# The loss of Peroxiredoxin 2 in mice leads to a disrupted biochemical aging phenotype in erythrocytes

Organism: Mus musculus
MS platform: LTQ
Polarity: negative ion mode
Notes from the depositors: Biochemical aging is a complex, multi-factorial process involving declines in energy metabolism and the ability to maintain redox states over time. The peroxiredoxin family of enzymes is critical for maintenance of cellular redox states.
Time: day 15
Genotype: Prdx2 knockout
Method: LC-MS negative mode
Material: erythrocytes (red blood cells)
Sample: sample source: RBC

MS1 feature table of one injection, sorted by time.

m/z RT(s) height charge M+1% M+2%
536.8 369 4.8e3 - - -
562.7 369 4.6e3 - - -
276.2 369 4.5e3 - - -
568.5 369 3.0e3 - - -
387.8 369 2.4e3 - - -
298.4 369 1.2e4 - - -
330.4 369 1.2e4 - - -
845.2 369 8.5e3 - - -
868.3 369 8.2e3 - - -
357.6 369 8.0e3 - - -
645.7 369 7.8e3 - - -
902.7 369 7.0e3 - - -
582.6 369 6.9e3 - - -
692.8 369 6.2e3 - - -
775.6 369 5.2e3 - - -
793.6 369 5.1e3 - - -
824.5 369 4.9e3 - - -
691.3 369 4.7e3 - - -
610.0 369 4.7e3 - - -
707.3 369 4.5e3 - - -
751.4 369 4.1e3 - - -
549.2 369 3.9e3 - - -
656.8 369 3.3e3 - - -
654.7 369 2.7e3 - - -
329.2 370 1.3e4 - - -
430.3 370 6.2e3 - - -
684.7 370 5.8e3 - - -
810.9 370 5.8e3 - - -
888.5 370 5.3e3 1 90 -
521.5 370 4.0e3 - - -
373.6 370 1.5e4 - - -
666.7 370 9.2e3 - - -
251.2 370 8.8e3 - - -
448.6 370 7.0e3 - - -
224.1 370 6.5e3 - - -
883.1 370 6.2e3 - - -
302.4 370 6.0e3 - - -
695.6 370 5.6e3 - - -
464.2 370 5.5e3 - - -
766.6 370 9.8e3 - - -
621.7 370 9.3e3 - - -
244.1 370 8.6e3 - - -
206.2 370 8.1e3 - - -
636.7 370 7.6e3 - - -
368.5 370 6.0e3 - - -
385.2 370 4.7e3 - - -
904.6 370 4.3e3 - - -
246.3 370 3.1e3 - - -
209.0 371 1.5e4 - - -
845.6 371 1.4e4 - - -
207.1 371 1.3e4 - - -
382.6 371 1.3e4 - - -
887.2 371 1.1e4 1 57 -
374.1 371 8.6e3 - - -
863.5 371 7.4e3 - - -
383.5 371 6.0e3 - - -
221.1 371 5.9e3 - - -
779.9 371 5.8e3 - - -
369.4 371 5.4e3 - - -
802.6 371 5.1e3 - - -
733.1 371 4.8e3 - - -
868.8 371 4.8e3 - - -
679.0 371 4.7e3 - - -
358.1 371 4.6e3 - - -
484.4 371 3.7e3 - - -
491.7 371 3.5e3 - - -
435.4 371 3.2e3 - - -
441.1 371 2.5e3 - - -
748.7 371 8.5e3 - - -
338.7 371 8.4e3 - - -
396.6 371 7.0e3 - - -
680.3 371 6.3e3 - - -
758.5 371 6.2e3 - - -
461.5 371 6.2e3 - - -
889.0 371 6.1e3 - - -
492.4 371 5.7e3 1 39 -
455.9 371 4.5e3 - - -
627.4 371 4.3e3 - - -
520.5 371 4.2e3 - - -
292.3 371 4.2e3 - - -
393.4 371 3.9e3 - - -
437.4 371 3.7e3 - - -
703.6 371 3.2e3 - - -
566.8 371 2.7e3 - - -
372.2 372 1.0e4 - - -
258.8 372 8.2e3 - - -
691.8 372 8.1e3 - - -
380.4 372 5.1e3 - - -
623.7 372 2.6e3 - - -
142.3 372 8.8e3 - - -
419.5 372 6.3e3 - - -
795.1 372 4.5e3 - - -
321.5 372 4.4e3 - - -
443.5 372 3.4e3 - - -
322.5 372 3.3e3 - - -
631.3 372 3.1e3 - - -
726.4 372 3.1e3 - - -
354.7 372 6.5e3 - - -
709.4 372 6.4e3 - - -
644.7 372 6.2e3 - - -
402.1 372 5.6e3 - - -
674.7 372 4.9e3 - - -
375.4 372 4.5e3 - - -
408.2 372 4.4e3 - - -
751.7 372 4.0e3 - - -
778.0 372 3.7e3 - - -
379.1 372 3.6e3 - - -
246.1 372 3.5e3 - - -
360.4 372 3.3e3 - - -
567.6 372 2.0e3 - - -
804.9 373 1.2e4 - - -
406.9 373 9.7e3 - - -
680.8 373 8.5e3 - - -
588.6 373 7.0e3 1 41 -
780.6 373 6.4e3 - - -
519.5 373 5.9e3 - - -
478.6 373 4.6e3 - - -
864.4 373 4.5e3 - - -
433.3 373 4.4e3 - - -
733.7 373 4.1e3 - - -
889.3 373 4.1e3 - - -
507.8 373 3.8e3 - - -
776.7 373 3.7e3 - - -
651.7 373 3.0e3 - - -
931.5 373 2.3e3 - - -
844.3 373 1.1e4 - - -
863.0 373 6.5e3 - - -
352.5 373 6.3e3 - - -
355.7 373 5.0e3 - - -
366.5 373 4.9e3 - - -
841.9 373 4.6e3 - - -
335.4 373 4.2e3 - - -
594.7 373 3.4e3 - - -
884.2 373 3.2e3 - - -
464.6 374 8.2e3 - - -
823.4 374 7.2e3 - - -
681.6 374 6.3e3 - - -
611.7 374 4.6e3 - - -
474.5 374 4.0e3 - - -
238.4 374 3.9e3 - - -
909.4 374 2.6e3 - - -
508.6 374 2.5e3 - - -
595.5 374 2.1e3 - - -
787.5 374 2.0e3 - - -
848.2 374 1.4e4 - - -
880.0 374 1.2e4 - - -
805.2 374 1.1e4 1 51 -
194.3 374 7.2e3 - - -
872.4 374 5.6e3 - - -
442.5 374 4.6e3 - - -
463.7 374 4.3e3 - - -
750.1 374 1.4e4 - - -
805.9 374 8.2e3 - - -
794.3 374 6.7e3 - - -
583.8 374 5.0e3 - - -
888.5 374 4.2e3 - - -
728.6 374 3.4e3 - - -
825.4 374 3.2e3 - - -
738.8 374 2.3e3 - - -
455.6 374 2.2e3 - - -
228.4 375 1.2e4 - - -
386.7 375 6.5e3 - - -
240.5 375 5.0e3 - - -
701.9 375 4.3e3 - - -
287.7 375 3.7e3 - - -
677.6 375 3.6e3 - - -
708.8 375 3.3e3 - - -
490.7 375 3.1e3 - - -
822.3 375 1.2e4 - - -
441.4 375 8.7e3 - - -
731.4 375 8.3e3 - - -
845.1 375 8.1e3 - - -
413.4 375 7.9e3 - - -
324.4 375 7.4e3 - - -
356.8 375 7.4e3 - - -
473.3 375 7.2e3 - - -
340.5 375 7.1e3 - - -
695.2 375 6.1e3 - - -
385.3 375 5.3e3 - - -
302.3 375 5.3e3 - - -
398.2 375 4.9e3 - - -
432.4 375 4.7e3 - - -
392.4 375 4.6e3 - - -
268.3 375 4.5e3 - - -
683.3 375 4.3e3 1 55 -
456.6 375 4.1e3 - - -
778.5 375 4.1e3 1 62 -
462.7 375 3.9e3 - - -
439.2 375 3.7e3 - - -
460.8 375 3.4e3 - - -
863.3 375 3.3e3 - - -
349.4 375 3.2e3 - - -
362.2 375 3.0e3 - - -
584.5 375 2.9e3 - - -
596.3 375 2.0e3 - - -
444.1 375 1.8e3 - - -
505.6 376 8.0e3 - - -
343.1 376 6.5e3 - - -
607.2 376 6.4e3 1 35 -
901.6 376 6.4e3 - - -
